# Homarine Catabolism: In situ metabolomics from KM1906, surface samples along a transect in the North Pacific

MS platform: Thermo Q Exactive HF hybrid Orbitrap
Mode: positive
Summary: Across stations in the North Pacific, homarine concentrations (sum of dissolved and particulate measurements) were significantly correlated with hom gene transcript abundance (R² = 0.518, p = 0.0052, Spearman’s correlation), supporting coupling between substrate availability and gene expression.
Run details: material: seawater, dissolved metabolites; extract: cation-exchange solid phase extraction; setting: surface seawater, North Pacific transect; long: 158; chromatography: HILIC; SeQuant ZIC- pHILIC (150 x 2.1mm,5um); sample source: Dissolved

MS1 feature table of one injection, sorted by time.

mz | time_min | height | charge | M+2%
97.065 | 11.52 | 1.6e4 | - | -
455.014 | 11.52 | 1.6e4 | - | -
158.118 | 11.52 | 1.5e4 | - | -
432.030 | 11.54 | 8.2e4 | - | -
168.029 | 11.54 | 2.4e4 | - | -
159.065 | 11.54 | 1.5e4 | - | -
705.105 | 11.55 | 4.1e4 | - | -
416.051 | 11.55 | 3.9e4 | - | -
415.018 | 11.55 | 2.6e4 | - | -
86.035 | 11.55 | 2.3e4 | - | -
765.071 | 11.55 | 2.1e4 | - | -
656.949 | 11.55 | 1.9e4 | - | -
430.036 | 11.55 | 1.5e4 | - | -
412.994 | 11.57 | 1.9e4 | - | -
147.081 | 11.57 | 1.6e4 | - | -
140.107 | 11.57 | 1.6e4 | - | -
333.056 | 11.57 | 1.5e4 | - | -
509.011 | 11.58 | 4.6e4 | - | -
727.086 | 11.58 | 3.9e4 | - | -
60.058 | 11.58 | 3.5e4 | - | -
556.989 | 11.58 | 3.1e4 | - | -
360.150 | 11.58 | 3.0e4 | - | -
124.041 | 11.58 | 2.1e4 | - | -
496.979 | 11.58 | 2.1e4 | - | -
578.971 | 11.58 | 1.8e4 | - | -
652.933 | 11.58 | 1.6e4 | - | -
570.986 | 11.60 | 3.1e4 | - | -
749.068 | 11.60 | 2.5e4 | - | -
391.012 | 11.60 | 2.2e4 | - | -
564.985 | 11.60 | 2.0e4 | - | -
411.056 | 11.60 | 1.7e4 | - | -
436.342 | 11.60 | 1.7e4 | - | -
188.128 | 11.60 | 1.7e4 | - | -
398.913 | 11.61 | 1.5e4 | - | -
164.982 | 11.63 | 1.6e4 | - | -
261.144 | 11.63 | 1.5e4 | - | -
117.066 | 11.64 | 5.0e4 | - | -
90.056 | 11.64 | 4.9e4 | - | -
77.039 | 11.64 | 2.7e4 | - | -
169.122 | 11.64 | 1.8e4 | - | -
101.080 | 11.64 | 1.7e4 | - | -
155.118 | 11.64 | 1.6e4 | - | -
309.108 | 11.64 | 1.5e4 | - | -
60.058 | 11.66 | 4.3e4 | - | -
182.045 | 11.66 | 1.9e4 | - | -
211.097 | 11.66 | 1.7e4 | - | -
413.872 | 11.66 | 1.5e4 | - | -
280.900 | 11.67 | 3.3e4 | - | -
374.854 | 11.67 | 2.1e4 | - | -
71.050 | 11.67 | 1.5e4 | - | -
124.041 | 11.69 | 2.8e4 | - | -
89.035 | 11.69 | 1.7e4 | - | -
456.883 | 11.69 | 1.7e4 | - | -
284.295 | 11.69 | 1.6e4 | - | -
219.936 | 11.69 | 1.5e4 | - | -
166.065 | 11.71 | 2.5e4 | - | -
183.040 | 11.71 | 2.4e4 | - | -
126.053 | 11.71 | 1.7e4 | - | -
277.961 | 11.71 | 1.5e4 | - | -
142.086 | 11.72 | 1.5e4 | - | -
227.265 | 11.72 | 1.5e4 | - | -
100.040 | 11.74 | 1.9e4 | - | -
153.091 | 11.75 | 2.0e4 | - | -
259.951 | 11.75 | 2.0e4 | - | -
294.877 | 11.75 | 2.0e4 | - | -
107.061 | 11.75 | 1.4e4 | - | -
382.877 | 11.77 | 4.7e4 | - | -
238.986 | 11.77 | 2.0e4 | - | -
186.197 | 11.77 | 1.6e4 | - | -
416.374 | 11.77 | 1.5e4 | - | -
380.859 | 11.78 | 2.3e4 | - | -
171.960 | 11.78 | 1.6e4 | - | -
191.074 | 11.80 | 3.6e4 | - | -
296.918 | 11.80 | 1.5e4 | - | -
97.065 | 11.83 | 1.5e4 | - | -
240.919 | 11.85 | 6.4e4 | - | -
399.891 | 11.85 | 4.9e4 | - | -
212.055 | 11.85 | 2.1e4 | - | -
354.994 | 11.85 | 1.9e4 | - | -
197.009 | 11.85 | 1.5e4 | - | -
300.885 | 11.86 | 8.8e4 | - | -
105.043 | 11.86 | 8.6e4 | - | -
124.041 | 11.86 | 2.6e4 | - | -
258.917 | 11.86 | 2.0e4 | - | -
457.880 | 11.86 | 1.7e4 | - | -
170.154 | 11.86 | 1.5e4 | - | -
150.014 | 11.86 | 1.5e4 | - | -
106.050 | 11.88 | 3.1e4 | - | -
375.887 | 11.88 | 3.1e4 | - | -
298.909 | 11.88 | 2.3e4 | - | -
76.040 | 11.88 | 2.3e4 | - | -
360.852 | 11.88 | 2.0e4 | - | -
201.033 | 11.88 | 1.9e4 | - | -
253.946 | 11.88 | 1.9e4 | - | -
556.843 | 11.89 | 2.0e4 | - | -
133.061 | 11.89 | 1.6e4 | - | -
151.097 | 11.89 | 1.6e4 | - | -
436.854 | 11.89 | 1.5e4 | - | -
314.887 | 11.91 | 2.2e4 | - | -
321.914 | 11.91 | 1.8e4 | - | -
315.921 | 11.92 | 4.9e4 | - | -
203.114 | 11.92 | 4.7e4 | - | -
335.978 | 11.92 | 4.5e4 | - | -
279.903 | 11.92 | 3.9e4 | - | -
60.058 | 11.92 | 3.7e4 | - | -
300.977 | 11.92 | 3.4e4 | - | -
401.887 | 11.94 | 3.9e4 | - | -
299.943 | 11.94 | 3.0e4 | - | -
392.961 | 11.94 | 1.7e4 | - | -
141.074 | 11.96 | 2.4e4 | - | -
107.061 | 11.99 | 2.8e4 | - | -
277.098 | 11.99 | 2.5e4 | - | -
304.900 | 11.99 | 2.0e4 | - | -
480.862 | 11.99 | 1.6e4 | - | -
234.911 | 11.99 | 1.4e4 | - | -
148.061 | 12.00 | 3.5e4 | - | -
77.039 | 12.00 | 2.7e4 | - | -
140.021 | 12.00 | 2.5e4 | - | -
124.043 | 12.00 | 2.5e4 | - | -
322.867 | 12.00 | 2.2e4 | - | -
148.112 | 12.02 | 2.4e4 | - | -
84.045 | 12.02 | 1.6e4 | - | -
198.950 | 12.03 | 2.0e4 | - | -
70.041 | 12.03 | 1.7e4 | - | -
301.885 | 12.03 | 1.5e4 | - | -
334.090 | 12.05 | 2.1e4 | - | -
128.082 | 12.05 | 1.9e4 | - | -
316.023 | 12.05 | 1.8e4 | - | -
275.928 | 12.06 | 4.9e4 | - | -
179.064 | 12.06 | 1.9e4 | - | -
420.332 | 12.06 | 1.9e4 | - | -
274.996 | 12.06 | 1.9e4 | - | -
108.081 | 12.06 | 1.7e4 | - | -
143.011 | 12.06 | 1.6e4 | - | -
375.938 | 12.06 | 1.5e4 | - | -
479.864 | 12.08 | 2.0e4 | - | -
198.040 | 12.10 | 1.6e4 | - | -
177.014 | 12.10 | 1.5e4 | - | -
159.077 | 12.10 | 1.4e4 | - | -
378.863 | 12.11 | 5.0e4 | - | -
60.058 | 12.11 | 4.2e4 | - | -
106.972 | 12.11 | 2.7e4 | - | -
84.058 | 12.11 | 2.7e4 | - | -
333.056 | 12.11 | 1.9e4 | - | -
274.910 | 12.13 | 2.5e4 | - | -
210.040 | 12.13 | 2.5e4 | - | -
183.047 | 12.13 | 2.4e4 | - | -
198.085 | 12.13 | 2.0e4 | - | -
183.975 | 12.13 | 1.7e4 | - | -
318.028 | 12.13 | 1.5e4 | - | -
252.144 | 12.13 | 1.5e4 | - | -
155.107 | 12.14 | 1.8e4 | - | -
136.950 | 12.16 | 3.7e4 | - | -
176.103 | 12.16 | 2.5e4 | - | -
161.065 | 12.16 | 1.7e4 | - | -
134.045 | 12.17 | 2.1e4 | - | -
268.893 | 12.19 | 3.2e4 | - | -
124.041 | 12.19 | 2.3e4 | - | -
296.918 | 12.19 | 2.1e4 | - | -
360.324 | 12.19 | 1.6e4 | - | -
116.082 | 12.19 | 1.5e4 | - | -
203.956 | 12.21 | 6.2e4 | - | -
142.948 | 12.21 | 1.5e4 | - | -
144.928 | 12.22 | 9.3e4 | - | -
168.946 | 12.22 | 8.8e4 | - | -
422.870 | 12.22 | 2.5e4 | - | -
220.926 | 12.22 | 2.3e4 | - | -
477.869 | 12.22 | 1.7e4 | - | -
184.920 | 12.22 | 1.5e4 | - | -
234.918 | 12.24 | 8.0e4 | - | -
186.944 | 12.24 | 3.3e4 | - | -
141.091 | 12.24 | 1.8e4 | - | -
253.946 | 12.24 | 1.7e4 | - | -
319.930 | 12.24 | 1.7e4 | - | -
304.937 | 12.24 | 1.6e4 | - | -
473.897 | 12.24 | 1.6e4 | - | -
178.009 | 12.24 | 1.4e4 | - | -
274.894 | 12.25 | 3.3e4 | - | -
202.934 | 12.25 | 1.9e4 | - | -
212.033 | 12.25 | 1.7e4 | - | -
202.144 | 12.25 | 1.5e4 | - | -
316.955 | 12.27 | 2.8e4 | - | -
246.099 | 12.28 | 1.7e4 | - | -
284.295 | 12.28 | 1.5e4 | - | -
354.940 | 12.28 | 1.5e4 | - | -
128.144 | 12.30 | 1.4e4 | - | -
140.126 | 12.31 | 1.5e4 | - | -
128.107 | 12.31 | 1.5e4 | - | -
209.023 | 12.33 | 4.9e4 | - | -
151.097 | 12.33 | 1.7e4 | - | -
105.034 | 12.33 | 1.6e4 | - | -
163.033 | 12.35 | 1.6e4 | - | -
158.118 | 12.35 | 1.5e4 | - | -
174.113 | 12.35 | 1.5e4 | - | -
100.040 | 12.36 | 1.7e4 | - | -
231.005 | 12.36 | 1.5e4 | - | -
495.116 | 12.38 | 2.7e4 | - | -
166.050 | 12.39 | 1.8e4 | - | -
99.067 | 12.39 | 1.6e4 | - | -
340.348 | 12.39 | 1.5e4 | - | -
227.016 | 12.41 | 5.0e4 | - | -
545.111 | 12.41 | 3.7e4 | - | -
398.124 | 12.41 | 3.6e4 | - | -
462.124 | 12.41 | 3.0e4 | - | -
124.041 | 12.41 | 2.5e4 | - | -
238.107 | 12.41 | 2.2e4 | - | -
353.936 | 12.41 | 2.1e4 | - | -
455.085 | 12.41 | 2.0e4 | - | -
416.374 | 12.41 | 1.9e4 | - | -
374.137 | 12.41 | 1.8e4 | - | -
563.179 | 12.41 | 1.7e4 | - | -
142.038 | 12.42 | 9.0e4 | - | -
565.199 | 12.42 | 2.9e4 | - | -
116.002 | 12.42 | 2.7e4 | - | -
165.068 | 12.42 | 2.5e4 | - | -
210.045 | 12.42 | 2.1e4 | - | -
505.093 | 12.42 | 1.9e4 | - | -
107.086 | 12.42 | 1.7e4 | - | -
155.118 | 12.42 | 1.6e4 | - | -
164.982 | 12.42 | 1.4e4 | - | -
434.138 | 12.44 | 9.0e4 | - | -
588.234 | 12.44 | 6.0e4 | - | -
433.104 | 12.44 | 6.0e4 | - | -
477.105 | 12.44 | 3.2e4 | - | -
77.039 | 12.44 | 2.8e4 | - | -
629.093 | 12.44 | 2.0e4 | - | -
66.035 | 12.44 | 2.0e4 | - | -
481.120 | 12.44 | 1.9e4 | - | -
227.265 | 12.44 | 1.8e4 | - | -
499.076 | 12.44 | 1.5e4 | - | -
730.299 | 12.45 | 4.9e4 | - | -
337.153 | 12.45 | 4.1e4 | - | -
815.285 | 12.45 | 3.4e4 | - | -
354.994 | 12.45 | 2.1e4 | - | -
142.996 | 12.45 | 1.6e4 | - | -
433.134 | 12.45 | 1.6e4 | - | -
726.347 | 12.47 | 3.8e4 | - | -
418.160 | 12.47 | 3.4e4 | - | -
460.125 | 12.47 | 3.2e4 | - | -
114.043 | 12.47 | 2.6e4 | - | -
455.124 | 12.47 | 2.3e4 | - | -
124.043 | 12.47 | 1.6e4 | - | -
228.105 | 12.47 | 1.5e4 | - | -
400.222 | 12.49 | 6.8e4 | - | -
212.045 | 12.49 | 4.1e4 | - | -
417.126 | 12.49 | 2.7e4 | - | -
755.044 | 12.49 | 2.3e4 | - | -
315.301 | 12.49 | 2.0e4 | - | -
122.027 | 12.49 | 1.5e4 | - | -
543.162 | 12.50 | 6.1e4 | - | -
89.042 | 12.50 | 2.5e4 | - | -
725.344 | 12.50 | 1.9e4 | - | -
97.017 | 12.50 | 1.5e4 | - | -
73.040 | 12.50 | 1.5e4 | - | -
375.139 | 12.52 | 3.8e4 | - | -
370.184 | 12.52 | 2.9e4 | - | -
499.185 | 12.52 | 2.2e4 | - | -
143.107 | 12.52 | 1.8e4 | - | -
128.093 | 12.52 | 1.6e4 | - | -
515.163 | 12.53 | 4.4e4 | - | -
224.014 | 12.53 | 3.7e4 | - | -
227.082 | 12.53 | 2.9e4 | - | -
537.145 | 12.53 | 2.6e4 | - | -
392.116 | 12.53 | 1.7e4 | - | -
517.155 | 12.53 | 1.5e4 | - | -
140.107 | 12.53 | 1.5e4 | - | -
544.214 | 12.55 | 3.2e4 | - | -
162.998 | 12.55 | 3.0e4 | - | -
649.109 | 12.55 | 3.0e4 | - | -
520.176 | 12.55 | 2.3e4 | - | -
329.979 | 12.55 | 1.8e4 | - | -
176.067 | 12.55 | 1.7e4 | - | -
132.077 | 12.55 | 1.6e4 | - | -
549.170 | 12.56 | 5.8e4 | - | -
60.058 | 12.56 | 3.9e4 | - | -
260.055 | 12.56 | 3.3e4 | - | -
288.290 | 12.56 | 1.5e4 | - | -
311.057 | 12.58 | 5.7e4 | - | -
264.007 | 12.58 | 3.8e4 | - | -
184.980 | 12.58 | 2.0e4 | - | -
346.066 | 12.58 | 1.9e4 | - | -
208.050 | 12.58 | 1.8e4 | - | -
204.979 | 12.58 | 1.5e4 | - | -
243.059 | 12.59 | 6.0e4 | - | -
571.152 | 12.59 | 5.1e4 | - | -
226.047 | 12.59 | 3.4e4 | - | -
333.039 | 12.59 | 3.4e4 | - | -
202.033 | 12.59 | 3.3e4 | - | -
593.133 | 12.59 | 2.2e4 | - | -
355.021 | 12.59 | 1.8e4 | - | -
228.998 | 12.61 | 6.7e4 | - | -
131.118 | 12.61 | 6.0e4 | - | -
265.041 | 12.61 | 4.0e4 | - | -
236.039 | 12.64 | 2.3e4 | - | -
361.028 | 12.64 | 2.0e4 | - | -
383.010 | 12.64 | 1.9e4 | - | -
242.025 | 12.64 | 1.8e4 | - | -
258.021 | 12.66 | 3.3e4 | - | -
293.031 | 12.66 | 2.6e4 | - | -
232.968 | 12.66 | 2.2e4 | - | -
369.135 | 12.66 | 1.7e4 | - | -
280.003 | 12.66 | 1.6e4 | - | -
190.057 | 12.67 | 5.3e4 | - | -
172.024 | 12.67 | 4.0e4 | - | -
215.988 | 12.67 | 2.5e4 | - | -
277.053 | 12.67 | 1.7e4 | - | -
179.011 | 12.67 | 1.7e4 | - | -
218.990 | 12.67 | 1.6e4 | - | -
113.060 | 12.67 | 1.5e4 | - | -
151.097 | 12.67 | 1.5e4 | - | -
194.007 | 12.67 | 1.5e4 | - | -
238.976 | 12.69 | 8.9e4 | - | -
278.969 | 12.69 | 2.9e4 | - | -
273.986 | 12.69 | 2.0e4 | - | -
329.280 | 12.70 | 1.7e4 | - | -
318.028 | 12.70 | 1.4e4 | - | -
252.004 | 12.72 | 1.6e4 | - | -
77.039 | 12.73 | 2.6e4 | - | -
412.942 | 12.73 | 1.6e4 | - | -
124.041 | 12.75 | 2.7e4 | - | -
316.955 | 12.75 | 2.0e4 | - | -
195.122 | 12.75 | 1.9e4 | - | -
375.887 | 12.75 | 1.8e4 | - | -
250.892 | 12.77 | 1.7e4 | - | -
212.055 | 12.78 | 2.7e4 | - | -
304.248 | 12.78 | 1.7e4 | - | -
300.977 | 12.80 | 2.6e4 | - | -
140.126 | 12.80 | 1.5e4 | - | -
179.064 | 12.81 | 1.6e4 | - | -
268.893 | 12.83 | 4.0e4 | - | -
157.029 | 12.83 | 3.4e4 | - | -
304.937 | 12.83 | 1.7e4 | - | -
299.943 | 12.84 | 1.7e4 | - | -
235.081 | 12.84 | 1.5e4 | - | -
78.956 | 12.88 | 3.7e4 | - | -
353.906 | 12.89 | 2.0e4 | - | -
203.956 | 12.91 | 7.2e4 | - | -
240.918 | 12.91 | 5.3e4 | - | -
420.332 | 12.91 | 1.9e4 | - | -
383.877 | 12.91 | 1.5e4 | - | -
136.950 | 12.94 | 3.7e4 | - | -
89.060 | 12.94 | 1.6e4 | - | -
131.163 | 12.94 | 1.5e4 | - | -
158.096 | 12.94 | 1.5e4 | - | -
356.881 | 12.95 | 6.8e4 | 1 | 26
125.038 | 12.95 | 3.7e4 | - | -
137.057 | 12.95 | 3.5e4 | - | -
113.046 | 12.95 | 2.3e4 | - | -
144.081 | 12.95 | 2.1e4 | - | -
482.837 | 12.95 | 1.9e4 | - | -
369.135 | 12.95 | 1.9e4 | - | -
169.122 | 12.95 | 1.8e4 | - | -
198.950 | 12.95 | 1.7e4 | - | -
620.781 | 12.95 | 1.6e4 | - | -
110.060 | 12.95 | 1.5e4 | - | -
127.075 | 12.95 | 1.5e4 | - | -
106.087 | 12.97 | 7.0e4 | - | -
96.958 | 12.97 | 6.7e4 | - | -
478.866 | 12.97 | 5.3e4 | - | -
122.007 | 12.97 | 5.2e4 | - | -
96.056 | 12.97 | 4.2e4 | - | -
159.022 | 12.97 | 3.1e4 | - | -
77.039 | 12.97 | 3.0e4 | - | -
69.045 | 12.97 | 3.0e4 | - | -
70.041 | 12.97 | 1.8e4 | - | -
252.046 | 12.97 | 1.8e4 | - | -
473.897 | 12.97 | 1.8e4 | - | -
106.066 | 12.97 | 1.7e4 | - | -
73.040 | 12.97 | 1.6e4 | - | -
438.829 | 12.97 | 1.6e4 | - | -
378.863 | 12.98 | 3.7e4 | - | -
85.051 | 12.98 | 3.4e4 | - | -
280.900 | 12.98 | 2.8e4 | - | -
124.041 | 12.98 | 2.2e4 | - | -
107.061 | 12.98 | 2.0e4 | - | -
108.081 | 12.98 | 2.0e4 | - | -
212.033 | 12.98 | 1.8e4 | - | -
360.852 | 12.98 | 1.6e4 | - | -
99.075 | 12.98 | 1.4e4 | - | -
97.051 | 13.00 | 2.4e4 | - | -
277.098 | 13.00 | 2.3e4 | - | -
436.342 | 13.00 | 2.2e4 | - | -
261.143 | 13.00 | 1.4e4 | - | -
308.886 | 13.02 | 1.5e4 | - | -
300.885 | 13.03 | 7.4e4 | - | -
275.928 | 13.03 | 3.6e4 | - | -
322.867 | 13.03 | 1.7e4 | - | -
333.056 | 13.03 | 1.7e4 | - | -
477.869 | 13.03 | 1.5e4 | - | -
274.937 | 13.03 | 1.5e4 | - | -
480.861 | 13.03 | 1.4e4 | - | -
92.071 | 13.06 | 1.9e4 | - | -
101.060 | 13.06 | 1.8e4 | - | -
141.091 | 13.06 | 1.5e4 | - | -
358.201 | 13.08 | 1.5e4 | - | -
401.887 | 13.09 | 5.0e4 | - | -
274.910 | 13.09 | 3.5e4 | - | -
239.128 | 13.09 | 1.7e4 | - | -
318.028 | 13.09 | 1.7e4 | - | -
73.085 | 13.09 | 1.5e4 | - | -
